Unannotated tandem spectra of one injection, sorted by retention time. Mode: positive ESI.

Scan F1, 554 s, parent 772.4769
377.1931 : 999; 755.4825 : 583; 177.0908 : 377; 756.4976 : 270; 378.1941 : 254; 105.0317 : 198; 337.0978 : 147; 311.2176 : 139
493.2885 : 135; 365.1345 : 127; 399.1964 : 119; 757.4772 : 119; 111.0421 : 103; 112.0456 : 99; 178.0894 : 99; 311.0722 : 99
343.1922 : 99; 769.5445 : 99; 770.0851 : 99; 770.5709 : 99; 123.0399 : 95; 611.8577 : 95; 171.0461 : 91; 310.2943 : 91
98.9839 : 87; 164.9249 : 87; 247.0860 : 87; 309.2739 : 87

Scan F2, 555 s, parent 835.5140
832.6341 : 999; 709.4147 : 973; 833.5125 : 973; 831.5995 : 948; 711.4062 : 768; 832.5872 : 692; 532.4028 : 666; 710.4130 : 666
135.0011 : 640; 362.2674 : 640; 526.8939 : 640; 833.5895 : 640; 160.0842 : 615; 492.9619 : 615; 790.4273 : 589; 149.0981 : 564
233.1712 : 564; 328.2755 : 564; 390.7639 : 564; 425.2857 : 564; 573.3948 : 564; 158.1006 : 538; 183.1150 : 538; 235.1609 : 538
301.2105 : 538; 349.2517 : 538; 395.8185 : 538; 443.2787 : 538

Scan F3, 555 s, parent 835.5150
365.1355 : 999; 709.4099 : 982; 833.5402 : 917; 563.3455 : 868; 309.2717 : 786; 833.5834 : 786; 832.6093 : 737; 710.4102 : 573
831.5913 : 540; 760.3011 : 524; 101.0634 : 491; 141.1070 : 475; 129.0573 : 409; 383.2232 : 409; 219.0589 : 393; 275.1877 : 393
298.7347 : 393; 489.4279 : 393; 656.9953 : 393; 752.4492 : 393; 259.1482 : 377; 427.3710 : 377; 707.9596 : 377; 830.1476 : 377
115.0709 : 360; 165.0883 : 360; 392.1287 : 360; 425.3102 : 360

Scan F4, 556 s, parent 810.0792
283.2599 : 999; 117.0899 : 434; 365.1336 : 331; 115.1097 : 289; 231.1984 : 248; 175.1298 : 241; 173.1526 : 227; 807.5430 : 207
807.5926 : 200; 803.1102 : 193; 341.0482 : 179; 177.0840 : 172; 283.2003 : 172; 347.2334 : 172; 418.8037 : 172; 440.2240 : 172
521.2228 : 172; 163.1475 : 165; 270.2203 : 158; 284.2634 : 158; 619.4645 : 158; 808.0627 : 158; 157.1222 : 152; 181.0840 : 152
207.1317 : 152; 227.1239 : 152; 233.1711 : 152; 337.0976 : 152

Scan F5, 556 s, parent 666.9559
664.5085 : 999; 665.0098 : 426; 115.1093 : 310; 656.9877 : 195; 117.0909 : 187; 656.4923 : 159; 658.4871 : 151; 327.7617 : 123
298.7622 : 115; 365.1336 : 107; 663.5426 : 107; 173.1519 : 103; 299.2332 : 103; 325.2896 : 103; 139.0340 : 100; 231.1943 : 100
249.1152 : 100; 269.7173 : 100; 325.2027 : 100; 328.2682 : 100; 663.8110 : 100; 341.2833 : 96; 357.7970 : 96; 163.1119 : 92
233.0710 : 92; 293.8989 : 92; 307.7464 : 92; 629.4955 : 92

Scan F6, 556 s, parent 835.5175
495.2819 : 999; 365.1317 : 939; 832.6031 : 893; 709.4084 : 878; 833.5435 : 817; 563.3511 : 787; 831.5909 : 697; 833.6074 : 666
309.2747 : 560; 509.3044 : 545; 342.2709 : 484; 366.1368 : 484; 710.4120 : 469; 155.1077 : 439; 228.1288 : 409; 119.0850 : 394
219.0914 : 379; 149.1352 : 363; 159.1348 : 363; 427.7823 : 363; 183.1005 : 348; 342.2979 : 348; 418.2833 : 348; 543.3724 : 348
234.0798 : 333; 383.1650 : 333; 449.3144 : 333; 520.3746 : 333

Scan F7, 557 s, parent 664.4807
173.1523 : 999; 656.4919 : 920; 365.1367 : 856; 661.4621 : 682; 233.1783 : 618; 662.5417 : 602; 231.1930 : 507; 309.2814 : 507
337.1006 : 507; 655.9975 : 491; 661.8355 : 491; 405.3207 : 476; 118.0913 : 412; 109.0647 : 396; 270.2303 : 396; 133.0852 : 380
338.1016 : 380; 658.4666 : 380; 660.9919 : 380; 115.1092 : 365; 241.1931 : 365; 351.2107 : 365; 353.0818 : 365; 394.8146 : 365
661.5219 : 365; 351.1233 : 349; 510.4357 : 349; 660.5217 : 349

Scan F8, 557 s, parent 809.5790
283.2614 : 999; 173.1528 : 618; 115.1118 : 550; 233.1732 : 466; 117.0881 : 457; 365.1290 : 449; 705.5339 : 381; 284.2644 : 322
807.6706 : 313; 133.0828 : 296; 231.1930 : 288; 807.5291 : 288; 315.2979 : 220; 366.1371 : 220; 379.1941 : 212; 640.0096 : 212
806.2406 : 212; 808.0617 : 212; 145.1002 : 203; 185.1357 : 203; 97.0997 : 195; 185.1546 : 195; 449.3626 : 195; 506.2355 : 195
601.4236 : 195; 485.3636 : 186; 807.6074 : 186; 175.0171 : 178

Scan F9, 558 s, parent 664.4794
173.1516 : 999; 656.4973 : 943; 655.9948 : 691; 115.1114 : 682; 365.1356 : 588; 231.1921 : 523; 298.7556 : 439; 661.4691 : 430
662.4485 : 401; 337.1013 : 383; 329.2472 : 374; 291.2127 : 364; 338.0920 : 364; 175.1311 : 336; 656.9906 : 327; 366.1377 : 299
369.2651 : 280; 660.5140 : 280; 662.5390 : 271; 650.5469 : 261; 659.2043 : 261; 650.7833 : 252

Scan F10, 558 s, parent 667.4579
665.0094 : 999; 664.5066 : 890; 665.5116 : 367; 656.4974 : 162; 117.0880 : 136; 655.9961 : 133; 175.1303 : 122; 159.1349 : 114
365.1331 : 105; 255.1418 : 101; 665.2970 : 96; 115.1069 : 92; 173.1533 : 92; 347.2781 : 92; 231.1898 : 90; 658.9755 : 90
309.2751 : 85; 657.5099 : 85; 659.4626 : 74; 665.4216 : 74; 664.3701 : 66; 664.8052 : 59; 143.1003 : 57; 205.1566 : 57
213.1525 : 57; 270.2206 : 57; 656.9925 : 57; 272.1982 : 55

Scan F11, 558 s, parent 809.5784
283.2612 : 999; 115.1101 : 580; 117.0897 : 516; 231.1924 : 490; 173.1503 : 477; 175.1277 : 438; 233.1709 : 264; 284.2641 : 251
311.2171 : 238; 807.6164 : 238; 807.5470 : 206; 499.3322 : 200; 807.1105 : 200; 503.3567 : 193; 174.1582 : 181; 175.1461 : 181
322.1198 : 181; 807.2462 : 174; 109.9698 : 168; 158.9619 : 168; 301.1590 : 168; 365.1324 : 168; 119.0872 : 161; 137.1301 : 161
467.2749 : 161; 805.7725 : 161; 807.0485 : 161; 177.1118 : 155

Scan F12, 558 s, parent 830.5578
813.5692 : 999; 101.0584 : 721; 111.0427 : 707; 255.1926 : 680; 828.6348 : 666; 709.4236 : 624; 341.2697 : 610; 563.3536 : 597
129.0518 : 555; 541.3719 : 555; 509.3048 : 513; 687.4125 : 471; 415.2431 : 444; 309.2794 : 430; 329.1624 : 430; 669.4129 : 388
135.1144 : 375; 197.1118 : 361; 243.0866 : 361; 675.4077 : 361; 342.2786 : 347; 670.4155 : 347; 201.1111 : 333; 211.1052 : 333
243.1641 : 333; 365.1179 : 333; 127.1447 : 319; 183.0990 : 319

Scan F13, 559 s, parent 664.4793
655.9974 : 999; 173.1520 : 813; 115.1100 : 455; 656.5013 : 413; 231.1916 : 386; 656.9998 : 386; 117.0885 : 379; 337.0977 : 372
662.4836 : 372; 658.4659 : 358; 661.4581 : 345; 661.5310 : 331; 298.7384 : 324; 365.1353 : 317; 427.3015 : 310; 662.5385 : 303
175.1289 : 289; 366.1402 : 234; 348.2755 : 227; 105.0678 : 220; 350.9409 : 220; 521.4003 : 214; 232.1978 : 207; 658.9644 : 200

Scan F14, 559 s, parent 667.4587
664.5103 : 999; 665.0098 : 735; 665.5076 : 376; 655.9969 : 149; 173.1509 : 135; 656.4956 : 116; 115.1111 : 103; 347.2745 : 81
327.7598 : 76; 117.0902 : 74; 365.1298 : 71; 656.9944 : 68; 232.1961 : 59; 174.1555 : 57; 658.4733 : 54; 663.9940 : 51
659.9720 : 50; 185.1276 : 46; 649.5194 : 43; 612.2910 : 41; 125.9392 : 38; 233.1689 : 38; 424.3148 : 38; 445.3125 : 38

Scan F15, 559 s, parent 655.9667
338.1013 : 999; 337.1038 : 767; 653.5218 : 583; 339.1091 : 424; 129.0529 : 400; 365.1348 : 384; 141.1119 : 360; 652.4258 : 360
315.1604 : 352; 173.1458 : 344; 269.7155 : 336; 402.2240 : 296; 401.2265 : 288; 231.1951 : 272; 283.2591 : 272; 653.4252 : 240
232.1918 : 216; 209.1196 : 208; 223.1535 : 208; 290.2432 : 208; 301.2177 : 208; 388.2764 : 208; 125.0595 : 200; 350.2745 : 200
377.1970 : 200; 647.4604 : 200; 233.1678 : 192; 345.0476 : 192

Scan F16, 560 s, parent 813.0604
810.1127 : 999; 809.6128 : 983; 810.6146 : 703; 811.1163 : 340; 283.2589 : 257; 173.1528 : 221; 801.5979 : 204; 809.6838 : 201
115.1084 : 195; 804.0690 : 175; 811.5523 : 175; 117.0886 : 168; 233.1726 : 145; 175.0162 : 138; 284.2692 : 138; 500.3471 : 135
810.7247 : 125; 231.1884 : 122; 323.1057 : 115; 809.1432 : 112; 808.6806 : 96; 561.3878 : 92; 99.0786 : 89; 810.4713 : 86
175.1305 : 82; 801.1081 : 82; 327.7140 : 79; 347.2727 : 79

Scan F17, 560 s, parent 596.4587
295.1866 : 999; 195.0977 : 500; 411.3579 : 452; 169.0809 : 140; 259.1621 : 133; 111.0761 : 123; 153.0899 : 113; 281.1366 : 106
277.1753 : 99; 593.4511 : 99; 167.1112 : 92; 125.0928 : 89; 201.1610 : 89; 241.1469 : 89; 121.1004 : 86; 312.2166 : 86
339.1566 : 86; 271.2707 : 82; 427.7578 : 82; 151.1079 : 79; 209.1282 : 79; 425.3176 : 79; 139.0764 : 75; 139.1083 : 75
184.1015 : 75; 163.0791 : 72; 213.1150 : 72; 241.0944 : 72

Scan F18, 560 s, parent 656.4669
401.2177 : 999; 173.1517 : 881; 365.1329 : 696; 299.2403 : 670; 411.3545 : 631; 269.7163 : 618; 338.1084 : 578; 380.2506 : 552
301.2108 : 539; 654.5239 : 486; 283.2585 : 473; 298.7398 : 473; 309.2791 : 407; 337.1015 : 368; 215.1804 : 355; 233.1744 : 342
272.1933 : 342; 319.1365 : 342; 366.1301 : 342; 514.5316 : 342; 652.5038 : 342; 215.1221 : 329; 232.1992 : 329; 344.1323 : 329
340.0946 : 315; 177.0615 : 302; 205.1566 : 302; 223.0823 : 302

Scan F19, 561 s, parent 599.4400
411.3597 : 999; 412.3632 : 509; 277.1819 : 104; 413.3633 : 104; 295.1890 : 90; 149.1298 : 79; 259.1663 : 74; 585.4394 : 67
184.1254 : 63; 125.0929 : 61; 107.0449 : 59; 183.1140 : 58; 161.1189 : 49; 111.0766 : 47; 239.1782 : 47; 317.1717 : 47
151.1066 : 45; 275.2639 : 45; 162.1284 : 43; 196.1015 : 43; 201.1328 : 43; 247.1549 : 43; 280.2074 : 43; 597.5392 : 43
125.1307 : 41; 214.1100 : 41; 281.2534 : 41; 161.0997 : 40

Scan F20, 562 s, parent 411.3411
177.0869 : 999; 105.0311 : 768; 377.1966 : 672; 178.0908 : 615; 311.1987 : 557; 273.0291 : 500; 189.1583 : 461; 145.0979 : 442
184.8897 : 423; 234.0405 : 423; 251.0397 : 423; 305.1434 : 423; 409.2148 : 423; 131.0891 : 404; 107.0868 : 384; 158.0983 : 384
141.1072 : 365; 255.2054 : 365; 329.3068 : 365; 408.3673 : 346

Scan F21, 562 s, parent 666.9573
664.5060 : 999; 665.0071 : 739; 173.1501 : 201; 656.4921 : 175; 231.1964 : 162; 655.9990 : 138; 663.9996 : 129; 243.1732 : 122
665.4417 : 122; 233.1791 : 118; 337.1101 : 81; 413.2648 : 72; 665.3698 : 68; 658.9717 : 61; 366.1389 : 59; 447.9208 : 59
656.9937 : 59; 272.1917 : 57; 325.2011 : 57; 327.7572 : 57; 365.7879 : 57; 190.1714 : 55; 659.4801 : 55; 664.8834 : 55
105.0678 : 52; 651.4702 : 52

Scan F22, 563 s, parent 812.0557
810.1140 : 999; 809.6143 : 856; 808.6859 : 227; 283.2621 : 189; 173.1539 : 172; 115.1089 : 97; 233.1726 : 86; 365.1252 : 86
801.1047 : 67; 231.1927 : 63; 362.1580 : 58; 284.2631 : 57; 129.0529 : 47; 174.1524 : 47; 808.6115 : 46; 545.3814 : 45
809.5004 : 45; 289.2295 : 41; 446.3149 : 41; 147.0226 : 38; 401.2218 : 38; 803.5732 : 35; 604.4012 : 34; 297.2935 : 33
716.5151 : 33; 285.2664 : 32; 359.3221 : 32; 363.2978 : 32

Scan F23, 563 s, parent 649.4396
337.1037 : 999; 338.1024 : 388; 339.1023 : 60; 141.1108 : 54; 307.1527 : 54; 646.4593 : 52; 177.1171 : 48; 343.2794 : 46
183.0910 : 44; 214.1580 : 44; 336.7372 : 44; 379.2873 : 44; 647.3898 : 44; 231.1980 : 42; 336.8686 : 42; 526.3652 : 42
224.1377 : 41; 234.1135 : 41; 256.2387 : 41; 261.1022 : 41; 296.1873 : 41; 301.2212 : 41; 310.1265 : 41; 310.2665 : 41
336.8321 : 41; 469.9176 : 41; 175.1277 : 39; 291.8883 : 39

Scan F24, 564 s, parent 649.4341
337.1035 : 999; 338.1052 : 200; 647.4446 : 53; 309.2723 : 43; 173.1522 : 42; 125.1374 : 39; 631.5432 : 39; 181.1190 : 38
646.5170 : 37; 407.2206 : 33; 379.2468 : 32; 243.1704 : 31; 261.1344 : 31; 333.2440 : 31; 115.1137 : 30; 155.1078 : 29
212.1784 : 29; 272.7103 : 27; 309.2169 : 27; 378.3277 : 27; 646.9991 : 27; 322.2127 : 26; 342.2758 : 26; 483.3907 : 26
323.2307 : 25; 333.2875 : 25; 265.1658 : 24; 307.1541 : 24

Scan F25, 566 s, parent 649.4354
337.1032 : 999; 338.1071 : 162; 646.4952 : 64; 647.4869 : 47; 289.2316 : 45; 379.2458 : 42; 109.1022 : 40; 241.1904 : 40
362.9381 : 40; 270.2536 : 39; 579.4485 : 39; 336.8615 : 37; 361.2400 : 37; 141.1168 : 35; 201.1246 : 35; 275.0795 : 35
310.2913 : 35; 215.1777 : 34; 255.2233 : 34; 261.1153 : 34; 290.2841 : 34; 368.3441 : 34; 628.4779 : 34; 142.9412 : 32
177.1226 : 32; 274.3249 : 32; 309.2695 : 32; 416.7971 : 32

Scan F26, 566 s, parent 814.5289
812.0956 : 999; 812.5922 : 715; 810.6188 : 257; 811.6011 : 196; 811.1281 : 192; 362.1680 : 76; 387.2710 : 64; 801.5912 : 60
812.4564 : 60; 737.4978 : 56; 341.2693 : 54; 748.4476 : 54; 811.9250 : 54; 279.1537 : 52; 506.6659 : 52; 571.4124 : 52
109.0628 : 51; 285.2615 : 51; 305.1033 : 51; 327.7652 : 51; 371.2460 : 51; 496.3189 : 51; 116.1100 : 49; 330.2314 : 49
437.9794 : 49; 101.0556 : 47

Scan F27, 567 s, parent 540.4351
211.1316 : 999; 133.0977 : 170; 193.1207 : 166; 195.1376 : 114; 538.4354 : 89; 121.0568 : 86; 91.0552 : 83; 175.0148 : 83
129.0711 : 77; 226.9572 : 77; 99.0423 : 74; 306.2352 : 74; 368.1687 : 74; 177.1096 : 71; 210.1274 : 71; 283.1574 : 71
284.8125 : 71; 107.0663 : 68; 254.2474 : 68; 299.9496 : 68; 527.3788 : 68; 105.0679 : 65; 493.3985 : 65; 173.1497 : 62
253.2751 : 62; 340.1134 : 62; 419.4111 : 62; 493.4485 : 62

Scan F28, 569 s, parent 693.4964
381.1072 : 999; 685.5161 : 874; 173.1530 : 832; 255.2282 : 735; 690.5327 : 680; 117.0888 : 610; 136.1171 : 527; 383.1189 : 486
685.0258 : 472; 686.0200 : 472; 366.1357 : 458; 679.4965 : 402; 691.5286 : 388; 233.1721 : 347; 175.1360 : 333; 195.1026 : 333
209.1150 : 333; 231.1959 : 333; 308.8536 : 333; 349.0072 : 333; 353.3028 : 333; 395.3763 : 333; 540.4158 : 333; 627.9164 : 333
657.9499 : 333; 690.5891 : 333; 691.4738 : 333; 165.0886 : 319

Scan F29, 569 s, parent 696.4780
693.5289 : 999; 694.0308 : 982; 694.5333 : 629; 115.1113 : 290; 685.0030 : 196; 173.1502 : 192; 256.2333 : 178; 381.2522 : 174
429.2811 : 174; 365.1290 : 161; 381.1069 : 156; 692.5974 : 156; 694.6929 : 152; 117.0896 : 147; 511.2588 : 147; 269.7243 : 138
338.1106 : 138; 694.5995 : 138; 142.0062 : 125; 214.1494 : 125; 692.4571 : 125; 351.2095 : 120; 546.3759 : 120; 401.2170 : 116
440.2290 : 116; 686.0284 : 112; 283.2644 : 107; 611.4310 : 107

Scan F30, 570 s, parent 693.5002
281.2450 : 999; 173.1500 : 864; 690.5325 : 847; 233.1678 : 813; 685.5240 : 813; 115.1101 : 779; 310.2827 : 746; 691.5096 : 746
135.1122 : 729; 365.1358 : 729; 687.5173 : 695; 381.1056 : 643; 255.2334 : 627; 213.1672 : 576; 353.0713 : 559; 680.4589 : 559
686.0191 : 559; 349.2003 : 542; 685.0145 : 525; 195.1387 : 508; 214.1582 : 474; 291.2122 : 457; 309.2779 : 457; 209.1227 : 440
338.1618 : 440; 538.9564 : 440; 176.1555 : 423; 495.7034 : 423

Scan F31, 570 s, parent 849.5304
283.2604 : 999; 723.4258 : 973; 509.3092 : 845; 534.4150 : 819; 270.2437 : 743; 98.9165 : 691; 217.0834 : 691; 365.1331 : 691
167.0512 : 666; 452.3629 : 640; 509.2154 : 640; 370.3271 : 614; 186.1301 : 589; 223.1359 : 589; 337.1060 : 589; 374.3091 : 589
559.4375 : 589; 846.5264 : 589; 141.1097 : 538; 269.7178 : 538; 371.1042 : 538; 407.2769 : 538; 473.9780 : 538; 500.3443 : 538
541.3591 : 538; 550.3146 : 538; 593.3862 : 538; 733.3868 : 538

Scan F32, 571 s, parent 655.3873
338.1073 : 999; 337.1026 : 772; 309.2759 : 649; 187.1322 : 412; 178.0883 : 402; 133.0976 : 371; 312.2950 : 371; 177.0926 : 340
653.5151 : 330; 183.0971 : 288; 365.1358 : 288; 283.2622 : 278; 278.1910 : 258; 181.1217 : 247; 214.1464 : 247; 341.2985 : 247
237.1440 : 237; 105.0307 : 227; 126.1000 : 227; 133.0816 : 227; 277.1706 : 227; 295.1925 : 227; 372.2501 : 227; 424.3724 : 227
441.3224 : 227; 653.4576 : 227; 135.0821 : 216; 185.0844 : 216

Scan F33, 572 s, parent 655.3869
337.1029 : 999; 338.1042 : 795; 177.0894 : 289; 339.1006 : 289; 365.1274 : 236; 309.2780 : 228; 295.1844 : 200; 312.3010 : 191
105.0305 : 175; 221.1474 : 159; 653.5326 : 135; 313.3208 : 114; 459.3027 : 110; 186.1136 : 98; 345.2102 : 98; 156.1346 : 94
193.1578 : 94; 319.2432 : 94; 330.2383 : 94; 344.2320 : 94; 652.5163 : 94; 178.0895 : 90; 213.1061 : 90; 296.1941 : 90
305.2372 : 90; 409.3858 : 90; 418.3202 : 90; 634.5695 : 90

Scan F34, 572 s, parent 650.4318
337.1023 : 999; 338.1066 : 260; 177.0887 : 231; 311.2903 : 207; 312.2979 : 83; 178.0901 : 82; 295.1887 : 82; 377.1945 : 65
377.2299 : 63; 365.1252 : 54; 255.2298 : 52; 511.3967 : 48; 648.5623 : 43; 277.1705 : 42; 349.2224 : 40; 95.0846 : 39
185.1304 : 37; 201.1103 : 37; 106.0360 : 35; 133.1022 : 35; 257.2431 : 35; 261.2210 : 35; 280.1674 : 35; 396.3622 : 35
105.0308 : 34; 175.1277 : 34; 411.2263 : 34; 512.4097 : 34

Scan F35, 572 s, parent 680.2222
365.1343 : 999; 337.1031 : 514; 366.1367 : 216; 338.1046 : 115; 367.1377 : 39; 339.1051 : 30; 383.1391 : 26

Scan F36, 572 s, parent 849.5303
509.3078 : 999; 847.6258 : 999; 173.1181 : 971; 283.2605 : 944; 847.5537 : 860; 233.1350 : 833; 593.8459 : 805; 723.4293 : 777
365.1388 : 749; 429.3055 : 722; 846.6277 : 722; 151.1127 : 694; 593.3954 : 694; 118.1000 : 666; 367.2349 : 666; 573.4162 : 666
700.4633 : 638; 141.1096 : 611; 249.1500 : 611; 351.1719 : 611; 509.3541 : 611; 524.3282 : 611; 822.5701 : 611; 135.0821 : 583
147.0732 : 583; 206.1346 : 583; 239.1777 : 583; 337.0948 : 583

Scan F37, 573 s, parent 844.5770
341.2667 : 999; 555.3823 : 555; 129.0506 : 484; 827.5866 : 420; 841.6708 : 373; 111.0420 : 357; 533.4232 : 309; 828.5835 : 285
342.2835 : 270; 842.6513 : 270; 374.2820 : 262; 255.1928 : 238; 343.2774 : 238; 723.4246 : 230; 111.0777 : 222; 840.6725 : 214
123.9393 : 206; 355.3010 : 206; 215.0930 : 198; 269.7177 : 198; 701.4453 : 198; 115.1116 : 190; 159.1161 : 190; 215.1261 : 190
297.2319 : 190; 558.4031 : 190; 681.6331 : 190; 215.1689 : 182

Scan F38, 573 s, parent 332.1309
149.0580 : 999; 105.0321 : 350; 150.0616 : 170; 295.1888 : 79; 252.1687 : 50; 268.1559 : 43; 330.2276 : 43; 129.9852 : 36
244.1449 : 33; 295.2233 : 33; 162.9016 : 29

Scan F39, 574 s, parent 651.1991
337.1029 : 999; 338.1036 : 280; 649.4554 : 140; 295.1893 : 55; 378.2311 : 53; 173.1548 : 52; 339.1098 : 52; 365.1266 : 50
109.1043 : 43; 340.0984 : 43; 255.2378 : 41; 647.4417 : 41; 272.1951 : 40; 105.0332 : 36; 133.0793 : 36; 155.1350 : 36
305.1365 : 36; 320.2422 : 36; 321.2357 : 36; 337.8729 : 36; 348.2868 : 36; 339.2484 : 35; 107.0827 : 33; 149.0934 : 33
177.0907 : 33; 378.0455 : 33; 477.2904 : 33; 151.1054 : 32

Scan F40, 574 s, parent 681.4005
365.1335 : 999; 337.1026 : 492; 366.1369 : 317; 338.1069 : 141; 367.1371 : 88; 177.0902 : 42; 679.5353 : 29; 338.3080 : 27
339.1052 : 26; 678.5054 : 25; 269.7160 : 23; 337.3029 : 23; 105.0319 : 22

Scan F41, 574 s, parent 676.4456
365.1341 : 999; 337.1027 : 646; 177.0900 : 244; 337.3081 : 151; 366.1373 : 134; 377.1935 : 112; 178.0915 : 60; 338.1050 : 58
283.2588 : 54; 537.4108 : 53; 338.3108 : 46; 105.0334 : 40; 465.3525 : 34; 135.1153 : 34; 281.2433 : 32; 117.0867 : 30
663.4509 : 29; 310.2788 : 28; 106.0360 : 27; 367.1434 : 26; 673.5009 : 24; 538.4158 : 22; 227.2291 : 21; 272.2049 : 21
356.7754 : 21; 173.1511 : 20; 283.1606 : 20

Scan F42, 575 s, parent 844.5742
827.5825 : 999; 723.4217 : 587; 341.2642 : 457; 841.6584 : 389; 555.3914 : 366; 429.2454 : 320; 233.1715 : 313; 111.0420 : 297
842.6239 : 297; 509.3088 : 274; 577.3555 : 244; 107.9610 : 213; 701.4492 : 198; 101.0587 : 191; 337.0932 : 191; 428.3875 : 191
556.3986 : 191; 595.3562 : 191; 841.1154 : 191; 842.6867 : 191; 117.0523 : 183; 301.2247 : 183; 121.0961 : 175; 261.1408 : 175
302.1917 : 175; 365.1369 : 175; 174.1556 : 168; 447.2985 : 160

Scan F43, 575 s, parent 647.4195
337.1025 : 999; 255.2301 : 210; 645.4453 : 185; 149.0570 : 136; 213.0756 : 136; 309.2708 : 136; 309.1295 : 132; 644.4659 : 107
355.2810 : 103; 152.1041 : 96; 181.1217 : 96; 338.1122 : 96; 179.0700 : 93; 532.3668 : 89; 347.2969 : 86; 613.6204 : 82
644.7874 : 82; 116.0821 : 78; 162.0576 : 78; 167.0742 : 78; 295.2643 : 78; 320.7477 : 78; 336.8449 : 78; 539.7549 : 78
591.4648 : 78; 326.9588 : 75; 347.2116 : 75; 392.2474 : 75

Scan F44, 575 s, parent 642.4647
383.2063 : 999; 253.0699 : 731; 309.1299 : 684; 327.1410 : 571; 235.0614 : 400; 181.0477 : 365; 439.2670 : 311; 384.2149 : 272
309.2728 : 237; 310.1364 : 225; 455.3325 : 222; 213.0746 : 194; 365.1332 : 194; 189.0538 : 167; 640.4803 : 159; 137.0627 : 155
254.0691 : 155; 495.3280 : 152; 207.0630 : 144; 343.2147 : 120; 551.3927 : 120; 179.0513 : 117; 440.2721 : 117; 583.4703 : 117
137.1372 : 113; 100.0865 : 105; 141.1105 : 105; 327.1996 : 105

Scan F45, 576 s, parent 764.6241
283.2618 : 999; 284.2666 : 344; 233.1693 : 196; 761.5773 : 179; 141.1109 : 161; 366.1390 : 161; 246.2307 : 140; 302.2193 : 140
269.7144 : 127; 323.2878 : 127; 607.3669 : 122; 107.9692 : 118; 207.1377 : 118; 285.8601 : 118; 105.0373 : 113; 133.1045 : 105
217.1975 : 105; 311.2970 : 105; 422.2494 : 105; 762.1122 : 105; 149.0983 : 96; 177.1119 : 96; 307.2660 : 96; 353.2615 : 96
476.3396 : 96; 112.0836 : 92; 117.0846 : 92; 163.1452 : 92

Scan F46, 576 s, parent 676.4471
365.1346 : 999; 337.1026 : 508; 366.1340 : 196; 338.1055 : 98; 377.1886 : 51; 309.2771 : 51; 337.3062 : 47; 177.0876 : 36
673.5012 : 35; 283.2590 : 34; 284.2610 : 29; 251.1657 : 25; 674.0139 : 25; 423.3573 : 23; 365.2102 : 21; 364.2686 : 20

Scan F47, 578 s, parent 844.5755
341.2647 : 999; 701.4485 : 721; 841.6163 : 639; 827.5923 : 631; 555.3820 : 557; 111.0439 : 532; 842.1030 : 516; 841.1219 : 483
365.1342 : 451; 577.3687 : 451; 842.6232 : 442; 828.5911 : 352; 101.0579 : 336; 197.1134 : 311; 487.3503 : 311; 215.1277 : 303
509.3010 : 303; 840.6613 : 287; 115.1127 : 254; 841.8929 : 254; 209.1570 : 238; 431.0333 : 238; 556.4010 : 238; 723.4230 : 229
167.1024 : 197; 173.1505 : 197; 272.1950 : 197; 327.7573 : 197

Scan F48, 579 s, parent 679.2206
365.1336 : 999; 337.1028 : 461; 366.1375 : 216; 338.1043 : 134; 367.1420 : 32; 676.5995 : 28

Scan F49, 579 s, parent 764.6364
283.2611 : 999; 284.2620 : 224; 761.5779 : 194; 365.1397 : 142; 337.0980 : 134; 762.5649 : 104; 272.1918 : 101; 377.7634 : 101
212.1726 : 89; 273.2129 : 89; 305.2095 : 89; 267.1541 : 86; 339.1825 : 86; 385.8008 : 86; 139.1069 : 82; 214.1494 : 82
307.2639 : 82; 449.0789 : 82; 762.6552 : 82; 233.1715 : 78; 322.1521 : 78; 465.3604 : 78; 117.0867 : 75; 120.0874 : 75
284.0512 : 75; 298.7282 : 75; 307.7119 : 75; 350.9485 : 75

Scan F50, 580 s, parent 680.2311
365.1330 : 999; 337.1024 : 517; 366.1365 : 240; 338.1045 : 97; 367.1388 : 41; 283.2577 : 20

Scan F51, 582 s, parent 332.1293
149.0578 : 999; 105.0313 : 497; 150.0625 : 365; 295.1926 : 168; 209.1629 : 75; 199.1304 : 72; 106.0345 : 69; 267.8891 : 69
86.8792 : 66; 151.0956 : 60; 205.8864 : 60; 317.2997 : 60; 141.0860 : 57; 162.9041 : 57; 209.1140 : 57

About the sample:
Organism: Homo sapiens
Instrument: maXis
Preparation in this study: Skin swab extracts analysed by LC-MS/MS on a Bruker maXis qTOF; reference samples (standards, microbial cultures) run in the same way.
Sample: material: skin swab
Dataset: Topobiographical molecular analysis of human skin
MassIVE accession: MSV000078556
